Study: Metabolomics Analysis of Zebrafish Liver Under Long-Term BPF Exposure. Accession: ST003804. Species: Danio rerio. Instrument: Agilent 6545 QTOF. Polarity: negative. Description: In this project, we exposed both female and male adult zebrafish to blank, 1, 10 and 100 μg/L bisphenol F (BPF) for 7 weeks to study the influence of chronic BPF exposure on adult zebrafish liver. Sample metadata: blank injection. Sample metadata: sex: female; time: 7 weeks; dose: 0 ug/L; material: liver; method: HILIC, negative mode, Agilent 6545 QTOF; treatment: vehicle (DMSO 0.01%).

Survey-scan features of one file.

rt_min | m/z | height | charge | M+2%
1.99 | 212.0 | 4.8e2 | - | -
2.01 | 280.1 | 1.9e3 | - | -
2.04 | 465.3 | 8.1e2 | - | -
2.06 | 498.3 | 3.8e3 | 1 | -
2.06 | 672.3 | 1.4e3 | 1 | -
2.06 | 143.1 | 5.0e2 | - | -
2.07 | 311.2 | 9.1e2 | - | -
2.12 | 234.1 | 9.5e3 | 1 | 4
2.12 | 407.3 | 5.5e2 | - | -
2.14 | 145.0 | 2.2e3 | - | -
2.16 | 408.0 | 2.2e3 | 1 | 18
2.21 | 111.0 | 1.4e3 | - | -
2.21 | 87.0 | 6.4e2 | - | -
2.22 | 75.0 | 5.7e2 | - | -
2.22 | 157.1 | 5.2e2 | - | -
2.24 | 111.0 | 2.8e3 | - | -
2.24 | 83.0 | 2.0e3 | - | -
2.24 | 154.9 | 6.4e2 | - | -
2.27 | 173.0 | 3.4e3 | 1 | -
2.27 | 85.0 | 7.0e2 | - | -
2.27 | 208.9 | 6.8e2 | - | -
2.29 | 267.0 | 6.8e2 | - | -
2.29 | 85.0 | 5.3e2 | - | -
2.32 | 210.0 | 7.9e2 | - | -
2.35 | 77.0 | 1.1e3 | - | -
2.35 | 185.0 | 1.1e3 | - | -
2.35 | 330.1 | 5.4e2 | - | -
2.37 | 336.9 | 1.8e3 | - | -
2.39 | 539.2 | 7.6e2 | - | -
2.40 | 103.0 | 1.5e3 | - | -
2.47 | 89.0 | 4.6e2 | - | -
2.49 | 157.1 | 5.2e2 | - | -
2.50 | 232.9 | 6.0e2 | - | -
2.52 | 189.0 | 1.3e3 | - | -
2.52 | 414.9 | 5.2e2 | - | -
2.54 | 474.8 | 5.7e2 | - | -
2.54 | 258.9 | 5.6e2 | - | -
2.55 | 97.0 | 7.0e2 | - | -
2.57 | 115.1 | 6.1e2 | - | -
2.57 | 143.1 | 5.0e2 | - | -
2.60 | 195.0 | 9.0e2 | - | -
2.64 | 189.0 | 5.5e2 | - | -
2.69 | 236.0 | 1.8e3 | - | -
2.74 | 143.1 | 6.1e2 | - | -
2.79 | 220.1 | 4.8e2 | - | -
2.80 | 143.1 | 4.5e2 | - | -
2.82 | 134.0 | 4.1e3 | - | -
2.82 | 115.1 | 7.2e2 | - | -
2.82 | 357.1 | 4.8e2 | - | -
2.82 | 266.1 | 4.5e2 | - | -
2.85 | 448.0 | 6.6e2 | - | -
2.90 | 143.1 | 5.3e2 | - | -
2.92 | 221.0 | 3.0e3 | - | -
2.92 | 117.0 | 1.7e3 | - | -
2.92 | 395.0 | 7.6e2 | - | -
2.94 | 91.0 | 1.3e3 | - | -
2.95 | 149.0 | 4.7e2 | - | -
2.97 | 263.0 | 3.1e3 | 1 | -
2.97 | 293.2 | 4.9e2 | - | -
3.00 | 340.0 | 4.6e2 | - | -
3.00 | 144.0 | 4.4e2 | - | -
3.02 | 97.0 | 6.8e2 | - | -
3.02 | 157.1 | 4.4e2 | - | -
3.03 | 166.0 | 6.3e3 | 1 | -
3.08 | 143.1 | 4.9e2 | - | -
3.10 | 196.0 | 1.2e3 | - | -
3.13 | 297.2 | 4.4e2 | - | -
3.15 | 208.9 | 5.0e2 | - | -
3.17 | 243.1 | 8.2e2 | - | -
3.18 | 111.0 | 3.6e3 | - | -
3.18 | 311.2 | 8.0e2 | - | -
3.18 | 211.0 | 6.0e2 | - | -
3.18 | 157.1 | 5.2e2 | - | -
3.18 | 143.1 | 4.6e2 | - | -
3.20 | 196.0 | 3.4e3 | - | -
3.20 | 425.0 | 8.3e2 | - | -
3.22 | 237.1 | 7.5e2 | - | -
3.23 | 210.0 | 8.3e3 | - | -
3.25 | 384.0 | 4.7e2 | - | -
3.28 | 311.2 | 7.3e2 | - | -
3.28 | 103.0 | 7.1e2 | - | -
3.28 | 87.0 | 5.4e2 | - | -
3.30 | 197.0 | 7.6e2 | - | -
3.30 | 115.1 | 6.8e2 | - | -
3.30 | 123.9 | 4.5e2 | - | -
3.30 | 143.1 | 4.5e2 | - | -
3.37 | 237.1 | 7.3e2 | - | -
3.40 | 89.0 | 7.0e3 | - | -
3.40 | 135.0 | 1.0e3 | - | -
3.40 | 272.9 | 5.3e2 | - | -
3.40 | 143.1 | 4.9e2 | - | -
3.42 | 218.1 | 8.7e3 | - | -
3.42 | 97.0 | 7.0e2 | - | -
3.43 | 237.1 | 7.0e2 | - | -
3.43 | 87.0 | 5.2e2 | - | -
3.45 | 392.1 | 2.2e3 | 1 | -
3.45 | 400.1 | 7.6e2 | - | -
3.47 | 219.1 | 9.1e2 | - | -
3.47 | 196.0 | 6.6e2 | - | -
3.48 | 311.1 | 6.5e2 | - | -
